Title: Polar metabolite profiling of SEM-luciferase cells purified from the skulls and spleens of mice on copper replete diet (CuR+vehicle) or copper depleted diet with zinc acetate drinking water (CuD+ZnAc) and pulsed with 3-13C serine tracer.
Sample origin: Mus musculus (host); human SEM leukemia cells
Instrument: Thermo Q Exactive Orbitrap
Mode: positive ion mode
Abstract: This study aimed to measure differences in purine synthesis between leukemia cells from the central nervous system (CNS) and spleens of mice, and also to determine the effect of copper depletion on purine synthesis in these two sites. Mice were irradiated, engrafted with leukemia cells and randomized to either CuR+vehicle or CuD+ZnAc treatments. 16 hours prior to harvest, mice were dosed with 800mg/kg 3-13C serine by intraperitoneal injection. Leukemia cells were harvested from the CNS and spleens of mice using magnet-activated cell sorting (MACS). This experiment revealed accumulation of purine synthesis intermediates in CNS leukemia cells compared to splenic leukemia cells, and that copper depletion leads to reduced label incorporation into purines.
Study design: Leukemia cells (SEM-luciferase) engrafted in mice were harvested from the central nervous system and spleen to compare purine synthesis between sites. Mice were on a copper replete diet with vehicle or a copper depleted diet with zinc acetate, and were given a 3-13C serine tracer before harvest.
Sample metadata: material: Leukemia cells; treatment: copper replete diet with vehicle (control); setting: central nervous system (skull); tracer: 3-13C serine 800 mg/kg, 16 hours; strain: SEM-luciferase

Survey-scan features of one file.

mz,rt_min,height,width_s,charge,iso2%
621.661,15.08,1.1e5,34,-,-
119.085,15.20,1.9e5,9,-,-
119.085,15.25,2.0e5,11,-,-
706.193,15.25,1.1e5,11,-,-
714.861,15.29,1.3e5,14,-,-
429.976,15.31,5.6e5,15,1,-
434.931,15.33,2.8e5,18,-,-
450.904,15.33,1.4e5,20,-,-
714.693,15.37,1.5e5,8,-,-
554.871,15.39,1.5e5,21,-,-
456.912,15.41,5.5e5,22,1,-
621.661,15.53,1.3e5,34,-,-
258.102,15.55,2.3e5,78,-,-
712.044,15.57,1.7e5,31,-,-
119.085,15.61,2.3e5,15,-,-
245.188,15.64,1.5e5,106,-,-
714.611,15.66,2.0e5,12,-,-
432.362,15.66,1.4e5,79,-,-
127.072,15.66,1.1e5,109,-,-
828.392,15.68,2.0e5,15,-,-
709.615,15.68,1.9e5,26,-,-
708.481,15.68,1.1e5,25,-,-
714.694,15.72,1.6e5,28,-,-
330.250,15.72,1.4e5,95,-,-
399.372,15.72,1.2e5,89,-,-
431.359,15.74,4.6e5,94,-,-
339.329,15.74,4.6e5,109,-,-
714.778,15.74,1.2e5,55,-,-
828.560,15.80,1.5e5,39,-,-
247.082,15.80,1.3e5,94,-,-
310.099,15.82,1.1e5,103,-,-
827.891,15.84,1.9e5,45,-,-
618.040,15.84,1.3e5,23,-,-
190.107,15.90,1.8e5,109,-,-
617.915,15.92,1.4e5,35,-,-
340.196,15.96,1.3e5,85,-,-
710.188,16.00,3.8e5,80,-,-
436.317,16.00,1.9e5,90,-,-
116.045,16.02,1.6e5,56,-,-
256.221,16.02,1.3e5,87,-,-
273.246,16.10,5.6e5,81,-,-
324.203,16.10,3.7e5,87,-,-
710.331,16.10,2.6e5,36,-,-
284.187,16.10,1.4e5,85,-,-
621.536,16.12,1.8e5,40,-,-
383.380,16.13,2.6e5,61,-,-
621.160,16.13,2.0e5,29,-,-
336.312,16.15,3.3e5,110,-,-
289.239,16.19,3.0e5,80,-,-
621.285,16.19,2.3e5,13,-,-
618.040,16.19,1.4e5,9,-,-
339.248,16.21,2.0e5,63,-,-
621.661,16.21,1.5e5,34,-,-
176.102,16.23,3.1e5,27,-,-
159.076,16.23,3.0e5,11,-,-
712.330,16.25,1.3e5,82,-,-
296.034,16.29,2.9e5,68,-,-
712.187,16.29,1.7e5,69,-,-
223.093,16.29,1.3e5,69,-,-
710.475,16.31,1.8e5,38,-,-
119.085,16.35,2.5e5,43,-,-
712.044,16.37,1.2e5,27,-,-
828.225,16.39,2.0e5,18,-,-
618.166,16.47,1.1e5,22,-,-
119.085,16.61,2.2e5,9,-,-
119.085,16.74,2.2e5,6,-,-
